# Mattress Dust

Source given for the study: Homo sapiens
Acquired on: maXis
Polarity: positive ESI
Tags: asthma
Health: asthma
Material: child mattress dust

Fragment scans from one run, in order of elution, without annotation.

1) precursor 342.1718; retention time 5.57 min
picco 119.0605: 100
picco 106.0656: 94
picco 342.1695: 69
picco 148.0873: 48
picco 195.0921: 27
picco 131.0601: 14
picco 237.1137: 12
picco 120.0642: 9
picco 196.0929: 6
picco 149.0890: 6
picco 220.0889: 6
picco 238.1170: 6
picco 313.1482: 5
picco 107.0687: 5

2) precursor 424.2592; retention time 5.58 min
picco 424.2595: 100
picco 195.0914: 39
picco 186.1488: 35
picco 168.1378: 22
picco 212.1159: 15
picco 196.0946: 9
picco 187.1506: 5
picco 262.1811: 4
picco 230.1754: 4
picco 119.0583: 3
picco 169.1377: 2
picco 106.0665: 2

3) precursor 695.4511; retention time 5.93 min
picco 695.4516: 100

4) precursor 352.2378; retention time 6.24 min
picco 352.2370: 100
picco 195.0916: 75
picco 114.1270: 37
picco 196.0934: 23
picco 212.1180: 18
picco 119.0621: 10
picco 158.1517: 7
picco 215.1515: 6
picco 92.0467: 4
picco 115.1300: 4

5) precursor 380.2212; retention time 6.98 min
picco 212.1183: 100
picco 337.2148: 29
picco 195.0903: 19
picco 213.1241: 17
picco 275.1700: 16
picco 119.0588: 13
picco 338.2213: 10
picco 153.0767: 9
picco 281.1521: 8
picco 94.0644: 7
picco 163.1130: 7
picco 149.0949: 7
picco 121.1012: 7
picco 374.2195: 7
picco 375.2179: 6
picco 133.1039: 5
picco 321.1820: 5

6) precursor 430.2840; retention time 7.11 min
picco 219.1734: 100
picco 212.1188: 43
picco 203.1427: 22
picco 220.1773: 21
picco 136.9205: 21
picco 430.2843: 13
picco 341.1291: 12
picco 154.9299: 11
picco 305.1060: 10
picco 323.1211: 8
picco 213.1237: 7
picco 204.1449: 7
picco 172.9444: 6
picco 195.0891: 4
picco 119.0561: 4

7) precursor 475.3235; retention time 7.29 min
picco 475.3237: 100
picco 283.1678: 10
picco 405.1591: 6
picco 456.3007: 6
picco 369.1379: 6
picco 423.1802: 5

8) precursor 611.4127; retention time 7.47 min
picco 479.2962: 100
picco 453.3187: 35
picco 480.2990: 34
picco 611.4114: 14
picco 537.3366: 9
picco 454.3181: 9
picco 436.2896: 8
picco 481.3001: 7
picco 255.1091: 6
picco 337.1880: 5
picco 130.0245: 5
picco 212.1020: 5
picco 538.3428: 4
picco 609.3290: 4

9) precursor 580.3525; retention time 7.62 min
picco 337.2155: 100
picco 212.1172: 70
picco 338.2192: 32
picco 213.1196: 15
picco 580.3478: 12
picco 577.3941: 7
picco 149.0950: 6
picco 119.0615: 6

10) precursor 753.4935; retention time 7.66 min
picco 753.4979: 100

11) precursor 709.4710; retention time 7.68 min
picco 709.4706: 100

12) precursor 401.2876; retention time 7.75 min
picco 401.2878: 100
picco 296.2944: 100
picco 297.2973: 32
picco 298.3008: 6
picco 399.1781: 5

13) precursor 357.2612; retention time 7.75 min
picco 296.2947: 100
picco 357.2604: 52
picco 297.2958: 22
picco 355.1675: 12
picco 220.0865: 10
picco 221.0859: 6
picco 237.1127: 5

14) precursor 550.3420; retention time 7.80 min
picco 283.1692: 100
picco 212.1184: 58
picco 339.2311: 23
picco 284.1716: 22
picco 175.1113: 8
picco 213.1216: 6
picco 340.2345: 5

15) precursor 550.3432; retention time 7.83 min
picco 283.1694: 100
picco 212.1176: 53
picco 339.2313: 18
picco 284.1721: 17
picco 213.1212: 11
picco 340.2354: 6
picco 175.1110: 5
picco 147.1185: 4

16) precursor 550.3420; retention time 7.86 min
picco 283.1706: 100
picco 212.1186: 71
picco 339.2327: 26
picco 284.1734: 23
picco 550.3432: 15
picco 213.1215: 9
picco 340.2346: 7
picco 175.1118: 5
picco 147.1165: 4

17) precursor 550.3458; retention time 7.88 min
picco 283.1713: 100
picco 212.1194: 79
picco 284.1736: 26
picco 339.2321: 22
picco 550.3437: 11
picco 213.1217: 11
picco 175.1124: 8
picco 340.2357: 5

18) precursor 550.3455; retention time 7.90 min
picco 283.1709: 100
picco 212.1189: 76
picco 284.1732: 25
picco 339.2325: 22
picco 213.1210: 11
picco 550.3431: 10
picco 175.1118: 6
picco 340.2352: 5

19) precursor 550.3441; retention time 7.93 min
picco 283.1701: 100
picco 212.1188: 57
picco 284.1723: 20
picco 339.2318: 19
picco 550.3416: 9
picco 213.1208: 7
picco 175.1123: 5
picco 340.2365: 5

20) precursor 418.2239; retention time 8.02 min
picco 321.1431: 100
picco 146.9817: 55
picco 221.0547: 50
picco 203.0444: 24
picco 337.1060: 12
picco 237.0184: 11
picco 273.0364: 9
picco 141.0892: 9
picco 198.9674: 7
picco 281.0428: 6
picco 322.1421: 6
picco 180.9560: 6
picco 379.0233: 6
picco 255.0295: 5

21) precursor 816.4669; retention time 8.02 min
picco 421.2317: 100
picco 321.1446: 28
picco 735.3447: 15
picco 399.2490: 8
picco 418.2273: 8
picco 422.2366: 8
picco 199.0739: 8
picco 736.3505: 6
picco 635.2576: 6
picco 299.1641: 5
picco 146.9813: 5
picco 203.0456: 5
picco 813.5455: 4
picco 221.0547: 4
picco 337.1103: 4

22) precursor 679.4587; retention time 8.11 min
picco 679.4600: 100
picco 613.3031: 1

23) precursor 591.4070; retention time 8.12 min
picco 591.4073: 100
picco 495.3748: 3
picco 133.0849: 3
picco 589.3199: 3

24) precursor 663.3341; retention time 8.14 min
picco 663.3357: 100
picco 661.3873: 7
picco 543.3854: 5
picco 177.1094: 4
picco 583.3711: 4

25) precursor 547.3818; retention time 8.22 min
picco 547.3813: 100
picco 283.1706: 8

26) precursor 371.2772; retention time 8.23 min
picco 371.2762: 100
picco 310.3100: 36
picco 311.3115: 7
picco 354.3364: 5
picco 355.3401: 2
picco 283.2619: 2
picco 313.2700: 2

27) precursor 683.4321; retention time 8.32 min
picco 683.4310: 100
picco 479.2989: 4

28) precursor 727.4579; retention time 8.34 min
picco 727.4595: 100
picco 723.9629: 5

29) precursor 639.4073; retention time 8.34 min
picco 639.4056: 100
picco 637.3774: 2

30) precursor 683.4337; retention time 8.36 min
picco 683.4338: 100
picco 133.0880: 4

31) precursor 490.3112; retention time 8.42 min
picco 490.3123: 100
picco 133.0851: 17
picco 333.1923: 9
picco 488.3576: 8
picco 487.3591: 7
picco 177.1113: 7
picco 487.3099: 6
picco 289.1693: 6
picco 377.2148: 5
picco 144.0749: 5
picco 488.3124: 5
picco 166.0867: 4

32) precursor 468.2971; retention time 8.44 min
picco 468.2961: 100
picco 333.1847: 8
picco 465.3053: 7
picco 177.1088: 7
picco 133.0848: 5
picco 466.3142: 5
picco 144.0786: 4
picco 419.2324: 4
picco 289.1678: 4

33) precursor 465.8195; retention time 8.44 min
picco 463.3024: 100
picco 464.3060: 58
picco 337.1623: 7
picco 333.1895: 6
picco 377.2009: 4
picco 289.1613: 4

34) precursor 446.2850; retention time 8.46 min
picco 446.2838: 100
picco 283.2610: 48
picco 444.3347: 17
picco 177.1103: 17
picco 333.1960: 14
picco 443.3286: 14
picco 284.2618: 13
picco 443.7866: 12

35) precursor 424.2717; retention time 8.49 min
picco 324.3252: 100
picco 424.2660: 8
picco 309.2795: 5
picco 385.1857: 4

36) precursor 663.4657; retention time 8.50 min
picco 663.4656: 100
picco 661.4530: 4

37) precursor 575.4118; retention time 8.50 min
picco 575.4130: 100
picco 573.3967: 12
picco 399.2462: 5

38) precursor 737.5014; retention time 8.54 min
picco 737.5022: 100

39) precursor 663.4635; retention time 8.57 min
picco 663.4653: 100
picco 184.0728: 13

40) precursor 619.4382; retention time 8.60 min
picco 619.4379: 100

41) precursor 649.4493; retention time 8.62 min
picco 649.4493: 100
picco 561.4042: 3
picco 210.1173: 3

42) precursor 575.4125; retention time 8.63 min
picco 575.4122: 100

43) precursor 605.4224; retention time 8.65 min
picco 605.4225: 100

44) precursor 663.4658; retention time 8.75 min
picco 663.4651: 100
picco 133.0872: 2

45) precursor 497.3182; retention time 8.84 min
picco 497.3188: 100
picco 177.1138: 9
picco 377.2129: 8
picco 144.0783: 7
picco 166.0886: 6

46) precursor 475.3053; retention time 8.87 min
picco 475.3067: 100
picco 473.3429: 18
picco 311.2947: 7
picco 282.2811: 7
picco 144.0768: 6
picco 333.1848: 6
picco 133.0862: 5

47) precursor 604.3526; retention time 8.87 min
picco 283.1691: 100
picco 266.1276: 32
picco 339.2294: 23
picco 284.1731: 16
picco 285.1732: 6
picco 267.1296: 6
picco 175.1165: 6
picco 340.2339: 5
picco 147.1183: 4

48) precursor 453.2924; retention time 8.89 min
picco 453.2906: 100
picco 177.1086: 12
picco 377.2074: 11
picco 144.0764: 9
picco 333.1841: 8
picco 450.2765: 8

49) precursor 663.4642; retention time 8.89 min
picco 663.4644: 100

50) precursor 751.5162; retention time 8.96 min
picco 751.5173: 100
picco 233.1754: 1

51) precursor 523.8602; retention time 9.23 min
picco 133.0861: 100
picco 177.1112: 59
picco 331.1659: 39
picco 166.0898: 34
picco 144.0764: 32
picco 377.2142: 32
picco 413.2734: 30
picco 188.1037: 28
